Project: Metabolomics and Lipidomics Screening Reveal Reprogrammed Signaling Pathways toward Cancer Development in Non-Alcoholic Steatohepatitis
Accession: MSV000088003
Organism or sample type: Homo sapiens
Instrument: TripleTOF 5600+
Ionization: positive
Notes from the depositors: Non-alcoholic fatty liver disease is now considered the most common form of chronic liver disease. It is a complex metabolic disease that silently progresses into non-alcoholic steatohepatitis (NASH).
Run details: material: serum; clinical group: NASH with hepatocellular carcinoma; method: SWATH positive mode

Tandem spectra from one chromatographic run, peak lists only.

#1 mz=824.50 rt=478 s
strong (>30%): 809.334 809.842 808.834
medium (5-30%): 819.826 820.329 810.340 645.331 759.847 758.418 820.828 445.251 760.349 574.293 808.497
weak (<5%): 818.479 796.501 646.333 770.837 810.837 761.283

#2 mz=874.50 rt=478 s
strong (>30%): 864.464 865.468 860.504 863.495 857.780 861.513 850.793 852.520 858.488 859.994 871.029 854.521 862.497 866.489 857.477 871.508 858.294 858.795 856.492
medium (5-30%): 872.013 855.481 868.777 744.318 869.280 870.507 869.481 851.464 851.301 869.803 865.766 733.838 855.994 867.483 858.997 845.486 871.697

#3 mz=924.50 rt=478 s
strong (>30%): 905.487 906.494 907.552 919.566 909.504 921.554 908.497 915.527
medium (5-30%): 920.571 901.522 914.515 917.537 910.504 908.189 903.001 916.028 900.991 904.957 892.513 916.536 908.973 902.493 903.491 922.505 910.016 918.539 906.260 911.247 908.571 919.467 912.497 914.205

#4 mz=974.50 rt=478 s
strong (>30%): 959.540 961.522 971.546 733.333 960.542 953.515 733.825 951.410 952.441 967.538 953.848 949.580 965.561
medium (5-30%): 972.548 954.184 954.518 967.188 968.189 752.317 968.530 966.514 950.573 961.186 962.517 951.992 952.969 967.846 919.547 744.324 963.595 960.842 964.580 953.213 963.521 734.336 969.533

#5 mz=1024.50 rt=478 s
strong (>30%): 1020.512 1021.516 1003.528 808.829 1005.535
medium (5-30%): 809.334 1022.510 1001.535 1002.560 1006.551 1017.576 1013.547 744.320 809.823 1018.614 1004.517 733.333 1019.578 744.823 1010.537 1015.539 1016.201 819.821 1014.575 1008.132 1020.405 752.310 1013.092 827.801 769.343 1011.850 820.320 763.304 1008.533 755.818 733.824

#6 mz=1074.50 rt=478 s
strong (>30%): 1070.622 1056.583 1071.614 1060.647 1057.597 1072.604 1061.646 808.845 1058.598 809.343 1054.599 1062.616
medium (5-30%): 809.834 1059.592 1058.448 1065.523 819.829 1055.597 1052.613 1067.044 1059.449 1062.160 1066.584 827.808 828.316 752.825 1064.172 1053.078 1030.638 1056.529 1055.084 1062.723 1057.229 1047.089

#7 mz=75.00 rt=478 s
strong (>30%): 59.050
medium (5-30%): 61.034 69.045 53.006 73.066 72.083 56.049 60.047 55.055 58.029 58.067
weak (<5%): 70.065 60.081

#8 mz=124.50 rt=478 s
strong (>30%): 118.087 58.065 59.049
medium (5-30%): 121.030 73.065 59.073 65.039 91.055 55.055 122.100 117.068 108.083 70.067 72.083 77.039 121.089 114.093 107.078 84.045 109.063 86.062 69.072 56.049 119.086 100.075 114.065 112.098 111.045 95.057
weak (<5%): 84.082 61.031 83.060 93.059 116.071 115.074 85.062

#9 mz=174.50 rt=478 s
strong (>30%): 162.113 149.023 163.040 73.066 135.045 135.101 141.961
medium (5-30%): 171.106 133.065 91.056 158.094 159.077 157.092 105.072 161.095 84.960 70.064 156.078 124.077 77.040 114.975 171.149 69.069 59.050 163.120 86.097 107.085 117.071 67.054 84.081 169.080 166.084 141.091 149.116 110.068 112.898

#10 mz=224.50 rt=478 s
strong (>30%): 205.158 149.022 134.058 159.064 129.068
medium (5-30%): 147.070 217.107 177.052 165.053 206.161 69.070 220.177 207.165 145.100 222.115 179.073 177.129 219.175 119.085 111.116 130.047 151.094 91.054 93.068 121.027 216.155 215.140 204.123 130.066 169.113 160.069 77.038 153.089 203.052 158.025 196.133

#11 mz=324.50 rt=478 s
strong (>30%): 301.139 317.118 304.202 311.204 133.084 287.143 315.122 197.927 319.123 217.099 321.135 308.146
medium (5-30%): 314.135 305.155 316.175 89.059 177.107 302.151 163.069 129.065 277.153 307.163 111.117 128.068 297.146 176.124 303.141 300.155 240.151 320.187 283.171 188.095 112.893 195.070 189.086 190.060

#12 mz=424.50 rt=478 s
strong (>30%): 415.253 416.257 133.084 405.758
medium (5-30%): 409.178 421.171 86.059 89.059 177.111 411.217 410.237 422.168 405.150 404.748 419.259 396.747 417.745 385.149 397.253 410.123 406.259 221.082 261.159 295.104 408.245 239.144 419.753 418.756 368.214 147.063 413.256 415.145 420.177 401.248 399.229 257.142

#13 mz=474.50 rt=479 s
strong (>30%): 459.278 460.283 133.085
medium (5-30%): 177.112 89.058 461.285 453.207 455.246 221.137 445.256 265.163 415.252 454.284 341.019 445.121 134.089 371.224
weak (<5%): 309.191 429.093 178.115

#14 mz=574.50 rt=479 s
strong (>30%): 565.281 543.298 560.323 544.302 561.329
medium (5-30%): 566.287 133.084 562.330 545.306 567.289 155.069 177.111 305.158 89.058 499.270 455.246
weak (<5%): 287.147 261.132 349.185 557.265 570.359

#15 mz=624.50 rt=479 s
strong (>30%): 603.793 610.355 604.301 615.287 605.350 614.784 574.291 587.330 445.249 604.351 611.361 609.310 588.369 606.343 622.771 604.795 610.189
medium (5-30%): 620.355 613.334 601.287 602.352 594.356 612.351 611.187 601.358 616.343 608.351 614.351 355.070 617.353 612.183 605.846 616.844 586.364 284.085

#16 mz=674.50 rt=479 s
strong (>30%): 645.330 642.393 650.388 649.890 641.885 660.872 642.897 650.893 574.294 666.386 445.248 653.392 661.380 654.365 667.403 656.399 655.404 671.868 664.378 668.361 652.881 649.371
medium (5-30%): 672.365 663.363 669.363 653.883 662.367

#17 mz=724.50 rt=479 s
strong (>30%): 645.328 445.249 574.292 646.333
medium (5-30%): 708.247 389.129 561.175 690.236 242.076 575.295 632.300 446.146 697.424 721.425 187.070 543.168 710.415 446.254 709.247 705.421 647.334 632.799 697.931 371.117 715.356 175.118 359.117

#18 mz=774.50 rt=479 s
strong (>30%): 752.814 752.310 753.312
medium (5-30%): 763.302 768.854 769.354 763.803 753.815 755.316 771.289 764.305 755.813 769.853 754.309 771.791
weak (<5%): 760.955

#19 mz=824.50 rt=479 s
strong (>30%): 809.337 809.837 808.835
medium (5-30%): 819.828 820.329 810.342 645.333 760.348 820.832 758.416 445.252 574.294 759.850 646.334 818.479 771.336
weak (<5%): 770.831 808.494 821.332 819.478 810.843 759.419 760.851

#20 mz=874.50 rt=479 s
strong (>30%): 864.485 860.501 865.471 852.526 857.782 863.520 854.490 850.495 866.482 859.998 871.523 872.024 858.269 861.515 862.462
medium (5-30%): 872.521 858.492 864.018 861.005 855.488 868.775 863.031 867.484 850.804 869.506 851.437 862.511 856.996 744.323 838.520 859.508 861.286 856.500 870.458 867.007

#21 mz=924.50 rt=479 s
strong (>30%): 905.492 906.486 908.546 907.567 921.533 914.517 902.499 919.552 909.481 916.045 922.512 910.486 907.513 917.511 915.529 908.465
medium (5-30%): 918.538 901.502 924.494 911.498 904.510 917.042 916.531 908.985 909.995 900.969 917.980 912.529 912.954 920.555 902.026 914.200 910.981 913.119 907.037 900.479

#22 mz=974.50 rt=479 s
strong (>30%): 959.539 733.329 971.563 960.543 733.830 972.560 953.846 953.507 951.404 966.504 967.533 952.418 967.172 963.575 961.540 954.513 961.173
medium (5-30%): 950.556 974.504 954.193 752.305 965.559 744.336 949.564 956.504 962.561 919.570 968.843 734.341 960.846 967.862 969.497 744.829 968.184 966.832 752.814

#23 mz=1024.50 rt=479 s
strong (>30%): 1020.509 1021.507 808.830 1005.548 1003.552
medium (5-30%): 809.335 1001.559 1022.512 1019.556 1004.532 1006.534 1007.546 809.832 733.331 752.307 1018.608 744.821 1002.547 1017.531 1015.556 1004.606 733.831 744.327 1012.569 763.304 1007.286 1014.050 827.799 1016.621 734.824 828.310 752.815 1004.106 1006.092 1021.206 763.807

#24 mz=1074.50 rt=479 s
strong (>30%): 1070.614 1060.627 1071.621 808.840 1057.580 1058.591 809.332 1056.576 1054.590 1072.612 1056.630 1055.612
medium (5-30%): 1061.641 752.311 1038.626 809.836 830.809 1055.064 763.311 763.797 1066.518 820.337 1065.528 1070.119 1017.626 828.807 1030.622 752.828 1072.542 1064.538 785.791 1067.734 1065.041 1045.571

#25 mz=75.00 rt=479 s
strong (>30%): 59.048
medium (5-30%): 53.002 69.045 61.034 55.052 58.066 60.047 60.082
weak (<5%): 53.039 70.067 65.038 51.024 67.053

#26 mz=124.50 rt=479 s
strong (>30%): 118.088 58.067 59.049
medium (5-30%): 65.040 121.027 91.054 73.064 122.100 77.039 59.073 67.052 70.065 120.082 108.082 79.053 69.069 58.029 55.056 116.057 56.050 109.016 119.091 72.080 117.077 93.060 64.933 114.092 92.056 66.043 115.052 78.045 109.070
weak (<5%): 84.045 51.024 97.067 93.032

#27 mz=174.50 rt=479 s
strong (>30%): 162.113 149.023 135.043 163.039 93.068 163.126 91.052 69.069 115.052 171.088 81.069 170.112 139.038 130.074 158.096 166.085 161.097 105.068 133.064 86.092 159.091 67.054 167.105 153.084 55.054
medium (5-30%): 121.073 157.090 135.081 164.139 84.081 169.078 135.104 103.044 73.064 121.027 97.966

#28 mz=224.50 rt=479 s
strong (>30%): 205.160 149.023 220.184 159.063 165.053 134.059
medium (5-30%): 129.069 214.147 209.108 177.126 219.174 130.054 221.183 145.104 177.055 111.115 117.070 179.071 217.108 158.026 206.163 91.055 119.082 150.025 133.103 203.143 209.155 77.039 147.077 69.070 166.068 217.196 216.153 183.102 199.099 121.065

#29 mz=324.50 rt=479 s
strong (>30%): 301.139 321.145 304.205 133.089 307.172 311.211 315.136 289.122 197.931 163.117 317.114 272.156 303.137 291.128 305.157 217.119 147.098 111.120 265.102 293.135 89.061 153.080 151.096 177.119 167.090 195.115 287.223 277.179
medium (5-30%): 197.085 199.173 309.180 179.110 157.087 216.126 173.111 112.900

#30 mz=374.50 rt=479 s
strong (>30%): 355.073 149.022 133.085 371.103 371.231 363.142 347.211 365.162 177.111 327.202 356.069 341.221 353.222 86.059
medium (5-30%): 356.208 355.190 89.057 266.996 367.189 357.070 361.133 147.065 321.159 372.221 195.120 281.049 362.709 269.003 167.033 351.178 349.175 129.057 247.084 369.214 372.133 98.059

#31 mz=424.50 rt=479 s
strong (>30%): 415.256 409.184 133.086
medium (5-30%): 405.143 416.256 89.059 411.223 405.760 177.112 86.060 406.260 399.258 410.184 404.750 396.755 295.103 397.257 395.756 403.163 285.127 195.116 421.168 235.148 405.258 413.262 419.260 410.122 175.097 354.234 327.204 261.158 341.028 410.752 221.134 371.235 418.753

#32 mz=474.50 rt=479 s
strong (>30%): 459.281 133.086 460.286
medium (5-30%): 177.113 89.058 461.288 453.210 415.252 221.138 445.261 341.019 445.122 455.248 265.164 454.286 429.089
weak (<5%): 371.229 175.097 454.789

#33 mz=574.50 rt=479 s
strong (>30%): 565.284 543.301 560.328 544.305 561.332
medium (5-30%): 566.289 133.086 562.334 545.309 567.290 305.161 155.070 89.059 177.113 455.250 499.272
weak (<5%): 570.359 261.134 557.274 349.188 563.332

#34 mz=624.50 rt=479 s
strong (>30%): 603.794 610.358 604.305 605.347 615.286 588.368 604.352 611.358 574.298 610.184 604.797 445.253 620.354 587.326 614.785 609.310 605.843
medium (5-30%): 616.333 602.360 622.774 601.355 612.357 586.361 594.358 589.374 601.287 355.072 613.339 611.183 606.346 594.857 586.864 607.352 617.350 612.186 599.367

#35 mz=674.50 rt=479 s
strong (>30%): 650.395 645.327 641.892 649.892 660.875 642.393 652.861 661.377 672.364 653.381 666.374 656.387 650.891 655.403 649.375 671.870 664.371 654.354 642.891 669.373 672.881 668.381 670.366 445.251 651.281 667.408

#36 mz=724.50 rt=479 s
strong (>30%): 645.331 574.293 445.252 646.336
medium (5-30%): 708.247 389.129 561.179 575.298 632.303 242.078 690.238 721.422 543.168 705.426 446.254 187.071 697.430 715.378 705.927 710.416 647.330 716.411 709.252 697.926 388.230 446.154 632.804

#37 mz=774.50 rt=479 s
strong (>30%): 752.814 753.316 752.312
medium (5-30%): 753.815 763.303 768.852 763.806 769.353 755.317 771.294 764.308 769.850 755.817 754.315 771.794 772.288
weak (<5%): 752.472 751.412 753.466 756.317

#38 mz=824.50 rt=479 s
strong (>30%): 808.834 809.841 809.336 819.828
medium (5-30%): 820.326 645.331 810.342 820.825 758.416 445.250 574.293 760.346 770.835 759.846 818.484 810.501 808.501 771.334 819.461 646.331 810.835 759.415 811.485 760.847 821.332 442.156 796.489
weak (<5%): 761.271 540.139 575.296 712.180

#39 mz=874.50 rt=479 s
strong (>30%): 864.474 860.485 858.278 865.457 866.491 862.485 861.494 870.980 857.777 859.482 863.492 859.999 868.775 868.491 854.482 852.519 858.781
medium (5-30%): 858.482 869.782 850.794 864.015 855.484 863.012 744.328 869.273 871.524 860.784 872.013 856.485 866.998 862.000 861.284 851.307 859.281 852.788 872.473

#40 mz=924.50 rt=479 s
strong (>30%): 905.496 907.555 908.548 906.482 919.562 915.525
medium (5-30%): 918.489 920.565 909.534 913.842 916.053 921.520 910.507 903.517 917.579 902.501 917.507 920.455 914.529 916.543 914.178 919.993 919.022 922.035 910.225 911.982 901.993 908.959 909.449 901.483 911.513 909.958
